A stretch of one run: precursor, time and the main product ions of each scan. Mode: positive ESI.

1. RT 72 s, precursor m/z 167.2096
Ion m/z:
124.834, 125.024, 139.178, 141.982, 147.020, 148.983
I(rel):
41, 97, 100, 12, 32, 16

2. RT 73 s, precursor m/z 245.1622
Ion m/z:
120.046, 130.869, 133.102, 141.091, 155.090, 178.997, 185.055, 186.200, 187.149, 200.095, 203.082, 207.013, 208.991, 217.011, 223.056, 224.990, 225.999, 227.066
I(rel):
100, 12, 13, 12, 65, 12, 29, 41, 19, 12, 17, 25, 12, 86, 19, 35, 20, 54

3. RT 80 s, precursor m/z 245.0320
Ion m/z:
119.075, 120.063, 155.012, 165.011, 168.988, 172.095, 174.084, 185.023, 186.108, 207.127, 207.991, 214.175, 217.066, 221.772, 225.005, 226.038, 227.019, 237.928
I(rel):
12, 100, 15, 20, 16, 19, 14, 12, 28, 15, 12, 15, 100, 14, 71, 19, 35, 15

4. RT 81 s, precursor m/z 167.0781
Ion m/z:
107.059, 118.983, 120.084, 122.924, 124.084, 124.895, 147.083, 149.897, 150.960, 152.017, 157.959, 164.863
I(rel):
82, 15, 21, 4, 28, 17, 100, 22, 18, 6, 84, 13

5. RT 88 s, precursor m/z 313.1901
Ion m/z:
101.084, 109.144, 123.103, 136.928, 144.984, 163.100, 194.989, 237.188, 255.130, 257.230, 267.879, 270.035, 275.983, 281.080, 293.125, 294.056, 294.252, 295.198
I(rel):
26, 25, 28, 31, 29, 46, 29, 51, 28, 49, 22, 27, 36, 29, 71, 100, 21, 40

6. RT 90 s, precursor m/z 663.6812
Ion m/z:
495.226, 496.254, 497.222, 551.289, 552.299, 607.322, 608.336, 643.919
I(rel):
24, 13, 4, 71, 30, 100, 26, 4

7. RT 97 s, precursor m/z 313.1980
Ion m/z:
111.109, 123.084, 132.984, 136.948, 148.866, 181.041, 219.053, 237.114, 239.184, 252.013, 266.070, 269.126, 283.952, 286.118, 293.022, 294.110, 295.216, 295.954
I(rel):
23, 35, 53, 28, 27, 22, 40, 49, 82, 36, 23, 25, 23, 22, 33, 100, 83, 32

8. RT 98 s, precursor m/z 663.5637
Ion m/z:
494.044, 495.295, 496.260, 530.975, 538.560, 551.271, 552.281, 553.297, 598.957, 607.321, 608.301, 608.417, 609.356, 617.726, 618.880, 646.062
I(rel):
4, 27, 28, 4, 5, 94, 33, 6, 4, 100, 34, 5, 7, 4, 6, 6

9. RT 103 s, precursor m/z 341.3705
Ion m/z:
132.991, 135.026, 175.015, 190.906, 210.879, 226.090, 227.989, 242.092, 265.239, 266.854, 280.959, 304.143, 312.912, 321.880, 322.178, 323.177, 323.866, 324.997
I(rel):
47, 53, 56, 53, 71, 48, 49, 51, 49, 51, 65, 91, 60, 66, 100, 60, 66, 70

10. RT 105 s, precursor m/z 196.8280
Ion m/z:
111.048, 132.990, 136.958, 141.085, 152.924, 161.022, 164.959, 175.866, 176.918, 177.160, 179.024, 186.022, 192.804
I(rel):
6, 11, 32, 25, 11, 40, 72, 35, 41, 10, 81, 100, 34

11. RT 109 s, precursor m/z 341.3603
Ion m/z:
123.157, 167.025, 215.928, 234.068, 241.116, 249.196, 271.803, 282.027, 285.206, 298.019, 304.057, 312.129, 313.022, 319.084, 322.077, 323.065, 323.253, 324.977
I(rel):
58, 81, 93, 55, 71, 60, 53, 62, 87, 53, 60, 61, 84, 67, 71, 100, 60, 70

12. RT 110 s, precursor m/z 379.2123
Ion m/z:
123.113, 166.990, 171.128, 213.168, 251.118, 252.025, 253.170, 267.931, 288.019, 315.146, 317.971, 328.001, 332.048, 334.055, 338.162, 356.950, 359.179, 361.280
I(rel):
33, 29, 54, 33, 77, 33, 100, 35, 31, 58, 32, 30, 53, 79, 74, 30, 61, 53

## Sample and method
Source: Fungi
MS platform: amaZon X
Study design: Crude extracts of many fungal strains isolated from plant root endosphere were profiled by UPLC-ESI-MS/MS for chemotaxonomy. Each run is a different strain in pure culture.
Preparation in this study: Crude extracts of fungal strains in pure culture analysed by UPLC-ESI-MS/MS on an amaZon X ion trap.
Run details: method: UPLC-ESI-MS/MS, amaZon X; setting: root endosphere isolate; material: crude extract of pure fungal culture
Title: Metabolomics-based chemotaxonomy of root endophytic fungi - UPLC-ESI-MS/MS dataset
